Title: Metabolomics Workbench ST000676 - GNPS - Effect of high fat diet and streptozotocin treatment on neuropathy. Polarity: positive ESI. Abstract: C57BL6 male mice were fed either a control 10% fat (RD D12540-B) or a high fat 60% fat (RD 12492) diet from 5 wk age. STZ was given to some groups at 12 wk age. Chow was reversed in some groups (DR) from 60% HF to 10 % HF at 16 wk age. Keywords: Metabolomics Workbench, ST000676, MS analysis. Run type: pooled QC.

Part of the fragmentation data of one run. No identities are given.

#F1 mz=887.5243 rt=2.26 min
strong (>30%): 399.3069
medium (5-30%): 355.2837 827.5282 846.6277 887.5302
weak (<5%): 356.2803 553.2457 631.3067 826.3834 827.4772

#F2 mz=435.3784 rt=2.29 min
strong (>30%): 229.0016
medium (5-30%): 59.0623 117.0082 147.0192 159.0162 165.0297 183.0407 377.1919 379.1043 417.1519

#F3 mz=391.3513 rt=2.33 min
strong (>30%): 149.0227
medium (5-30%): 59.0624 167.0332 279.1583 391.3517
weak (<5%): 71.0864 113.1320 121.0287 261.1474 331.1453

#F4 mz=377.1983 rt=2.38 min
strong (>30%): 256.9651 377.1968
medium (5-30%): 217.0514 261.0387 295.1918 317.0162 317.1848 321.0348 336.2107
weak (<5%): 317.0308

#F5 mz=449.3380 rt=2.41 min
strong (>30%): 59.0621 449.3407
medium (5-30%): 414.3103
weak (<5%): 219.1337 232.9818

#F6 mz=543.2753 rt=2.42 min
strong (>30%): 543.2734
medium (5-30%): 59.0623 328.2122 329.2040 329.2176 330.2089
weak (<5%): 89.0608 133.0856 327.2062 526.4253

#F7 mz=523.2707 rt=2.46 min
strong (>30%): 523.2722
medium (5-30%): 59.0625 403.2129
weak (<5%): 184.0713 185.0741 235.1501 331.1572 463.1390 465.2006 506.2311

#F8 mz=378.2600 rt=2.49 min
strong (>30%): 100.1117 337.1949
medium (5-30%): 73.0631 83.0869 256.9624 256.9707 257.9672 335.1697 336.1834 343.2318

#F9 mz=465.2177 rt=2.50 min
strong (>30%): 235.1470 331.1469
medium (5-30%): 197.0703 220.1250 223.1449 237.1622 311.3042 313.1383 361.1933 447.3063

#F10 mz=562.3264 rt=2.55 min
strong (>30%): 562.3218
medium (5-30%): 503.2637 545.2936
weak (<5%): 104.1084 119.0820 411.1969 433.1591 441.2103 531.2680 545.2582

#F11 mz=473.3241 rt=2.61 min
strong (>30%): 473.3206
weak (<5%): 59.0633 293.2326 315.2218 353.2643 353.2966 391.2216 413.2931 414.3591 471.8015

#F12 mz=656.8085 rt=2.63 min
strong (>30%): 583.2500 637.3062 639.3107
medium (5-30%): 527.1856 581.2430 582.2479 638.3074 640.3114 654.3317 656.8077

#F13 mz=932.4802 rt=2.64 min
strong (>30%): 637.3046 654.3325
medium (5-30%): 581.2415 932.4868
weak (<5%): 279.1567

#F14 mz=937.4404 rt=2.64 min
strong (>30%): 301.1410 659.2864 937.4391

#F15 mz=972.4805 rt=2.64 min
strong (>30%): 637.3039 654.3309 972.4809
medium (5-30%): 581.2419 638.3110
weak (<5%): 525.1802 655.3336

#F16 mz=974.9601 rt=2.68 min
strong (>30%): 637.3046 659.2865 974.9598
medium (5-30%): 581.2358 638.3086 639.3109 654.3324 966.4438
weak (<5%): 640.3109 660.2872

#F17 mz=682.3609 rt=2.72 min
strong (>30%): 682.3640
medium (5-30%): 581.2432 637.3047
weak (<5%): 525.1805 680.1880

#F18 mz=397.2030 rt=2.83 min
strong (>30%): 119.0865 263.1328 397.2000
medium (5-30%): 119.0304 133.0645
weak (<5%): 105.0730 135.0770 256.9624 296.1997 347.3120

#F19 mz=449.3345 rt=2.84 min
strong (>30%): 59.0617
weak (<5%): 171.1033 171.1476

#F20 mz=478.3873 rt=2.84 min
strong (>30%): 88.1133
medium (5-30%): 59.0617 167.9933 337.2869 355.0743 371.0955 443.3287 461.3689
weak (<5%): 215.1280 315.1314

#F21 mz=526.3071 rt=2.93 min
strong (>30%): 88.1145 327.2047 357.2607 375.2734 385.2721 465.2118 466.3255 468.3369 509.3474 509.4031

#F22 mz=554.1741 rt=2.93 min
strong (>30%): 355.0702 371.1016 554.1751
medium (5-30%): 207.0318 223.0634 266.9988 281.0507 297.0828 519.1387 537.1502

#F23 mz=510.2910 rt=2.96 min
strong (>30%): 510.2903
medium (5-30%): 184.0714 449.2388 493.4165
weak (<5%): 104.1067 167.9784 283.1719 447.8230 467.2523 492.3389

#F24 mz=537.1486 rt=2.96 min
strong (>30%): 355.0727 371.0988
medium (5-30%): 223.0612 266.9973 281.0511 282.0438 297.0883 481.1400 481.1720 492.8458

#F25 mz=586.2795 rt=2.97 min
strong (>30%): 525.2248 526.2637 586.2758
medium (5-30%): 243.9649 488.3106 569.3491
weak (<5%): 133.0671 445.2602 445.3221 541.2471

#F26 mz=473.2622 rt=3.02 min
strong (>30%): 473.2670
medium (5-30%): 59.0625 88.1117
weak (<5%): 88.0772 413.2545 430.3059

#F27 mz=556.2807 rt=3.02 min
strong (>30%): 357.0680 371.0998 373.1014
medium (5-30%): 223.0624 225.0618 283.0516 355.0723 356.0700 372.1029 539.1487

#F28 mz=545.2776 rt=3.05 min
strong (>30%): 435.1688 545.2792
medium (5-30%): 183.0410 229.0011 379.1050
weak (<5%): 144.9424 165.0312 361.0933 433.7812

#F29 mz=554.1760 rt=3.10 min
strong (>30%): 355.0701 371.1013 554.1725
medium (5-30%): 207.0322 223.0629 266.9987 281.0508 297.0812 537.1462
weak (<5%): 420.1836

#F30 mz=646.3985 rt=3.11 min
strong (>30%): 301.1394 302.1417
medium (5-30%): 102.1286 339.2793 367.2864 368.2489 368.2994 441.2807 461.3175 610.1676

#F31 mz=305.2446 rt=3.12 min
strong (>30%): 305.2469
weak (<5%): 95.0896

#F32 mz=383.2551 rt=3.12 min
strong (>30%): 301.1431 323.2256 383.2572
medium (5-30%): 309.2148 324.2331 341.2396 365.3109 365.3277
weak (<5%): 155.1018 247.2310

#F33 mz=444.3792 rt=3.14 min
strong (>30%): 324.2290 444.3788
medium (5-30%): 59.0626 309.2033 310.2159 311.2973 323.2263
weak (<5%): 384.2424 384.2617 427.3798

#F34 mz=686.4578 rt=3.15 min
strong (>30%): 279.1585 391.2837 686.4572
medium (5-30%): 149.0222 167.0343 205.0868 408.3070 549.3873 669.3257 669.4360

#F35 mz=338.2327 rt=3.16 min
strong (>30%): 59.0618 338.2289
medium (5-30%): 60.0669 60.0845 111.1217 159.1192 171.1402 321.2038 336.1825
weak (<5%): 280.1083

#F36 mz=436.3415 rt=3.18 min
strong (>30%): 391.2887 436.3465
medium (5-30%): 149.0238 251.2274 365.3189 377.1291 395.1078 401.3388 419.2563 419.3143

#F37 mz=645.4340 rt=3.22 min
strong (>30%): 301.1391
medium (5-30%): 367.2807
weak (<5%): 301.0744 367.3087 459.2765 525.2445 585.3209 585.4037

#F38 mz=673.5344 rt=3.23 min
strong (>30%): 329.2417 673.5347
medium (5-30%): 367.2794 389.2628
weak (<5%): 328.2088

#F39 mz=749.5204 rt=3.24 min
strong (>30%): 689.4991 749.5213
medium (5-30%): 367.2815 465.2498 615.4627 629.4834
weak (<5%): 391.2120 405.2296 437.2559 713.5845

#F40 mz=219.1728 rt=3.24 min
strong (>30%): 219.1730
medium (5-30%): 98.9766 203.1447
weak (<5%): 79.0566 121.1026 133.0995 158.9944 159.0305 173.0999 187.1124

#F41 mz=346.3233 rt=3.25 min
strong (>30%): 328.2935
medium (5-30%): 57.0710 253.2546 254.2568 272.2658 329.0052
weak (<5%): 71.0873 95.0853 97.1016 98.9826

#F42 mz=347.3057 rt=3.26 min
strong (>30%): 329.2977 347.3107
medium (5-30%): 57.0741 71.0883 85.1030 255.2228 255.2601 273.2744 330.9961
weak (<5%): 327.2659

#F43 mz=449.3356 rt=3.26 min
strong (>30%): 59.0628 367.2838
medium (5-30%): 104.9918 389.2599
weak (<5%): 307.2418 315.2278 393.0862 407.2618 417.3477 432.3417

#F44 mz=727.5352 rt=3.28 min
strong (>30%): 667.5193
medium (5-30%): 309.2116 383.2506 443.2684 607.5009 727.5357
weak (<5%): 323.2250 685.5248

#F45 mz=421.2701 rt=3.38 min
strong (>30%): 169.0241 421.2747
medium (5-30%): 143.1557 256.9684 300.9945 338.9608 386.3317 404.3497
weak (<5%): 309.2014 404.3239

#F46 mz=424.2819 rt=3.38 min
strong (>30%): 323.2243
medium (5-30%): 177.1134 237.1475 237.1642 239.1450 266.1488 383.2422 383.2656 389.3307 407.3305

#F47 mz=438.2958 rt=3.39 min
strong (>30%): 169.0257 421.2763 438.2980
medium (5-30%): 112.9989 378.1252 393.2963 421.3535
weak (<5%): 133.0923 262.0458 397.2282

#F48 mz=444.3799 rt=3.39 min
strong (>30%): 444.3781
medium (5-30%): 59.0621 324.2293 427.3788
weak (<5%): 185.1171 263.2051 310.2093 323.2216 395.3093 427.3399

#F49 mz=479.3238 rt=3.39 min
strong (>30%): 88.1131 479.3256
medium (5-30%): 59.0625 89.1163
weak (<5%): 88.0798 299.1840 418.9179 419.3557

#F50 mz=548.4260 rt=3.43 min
strong (>30%): 531.2750 548.4282
medium (5-30%): 59.0516 119.0855 173.1615 233.1683 263.1310 397.2000 489.2526 539.9243

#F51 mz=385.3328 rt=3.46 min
strong (>30%): 385.3326
medium (5-30%): 59.0626 102.1253 324.3228 367.3374 368.3511
weak (<5%): 88.1125 262.8979 303.1355 324.3366

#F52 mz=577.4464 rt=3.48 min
strong (>30%): 532.2798 577.4463
medium (5-30%): 115.1160 413.2597 531.2597 568.9401
weak (<5%): 120.0862 235.1395 282.1689 560.2431

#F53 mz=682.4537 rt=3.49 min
strong (>30%): 531.2671 637.3386 665.3473 682.4506
medium (5-30%): 119.0852 133.0645 237.1599 581.2651 665.3107 680.2229

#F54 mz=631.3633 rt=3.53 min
strong (>30%): 219.1745
medium (5-30%): 59.0621 100.1118 101.1056 531.2515 571.2667 571.3165 599.4910
weak (<5%): 241.0958 587.1866

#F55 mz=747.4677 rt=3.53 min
strong (>30%): 506.1915 562.2563 618.3180 674.3784 730.4526 747.4663
medium (5-30%): 163.1116 177.0899 276.1013 649.5047

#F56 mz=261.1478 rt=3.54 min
strong (>30%): 98.9764 99.9797 141.0059 158.9968 160.0003 160.0393 201.0673
medium (5-30%): 140.0042 243.1587 244.1237

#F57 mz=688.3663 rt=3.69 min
strong (>30%): 551.2860 671.3430 688.3699
medium (5-30%): 105.0701 285.1702 431.2279 511.2583 549.2683
weak (<5%): 392.2844 411.2033

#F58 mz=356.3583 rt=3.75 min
strong (>30%): 59.0629 298.3125 339.3240 356.3618
medium (5-30%): 88.1128 297.2820 303.2336 321.1230 339.2029
weak (<5%): 339.3506

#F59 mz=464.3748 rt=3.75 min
strong (>30%): 74.0975 447.2884
medium (5-30%): 165.0930 181.0246 423.3205 446.3013
weak (<5%): 184.0702 343.0166 406.3154 429.3726

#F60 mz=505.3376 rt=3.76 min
strong (>30%): 59.0623 496.8747
medium (5-30%): 89.0543 115.1206 133.0827 145.1006 177.1083 447.3828 470.3391 503.7170
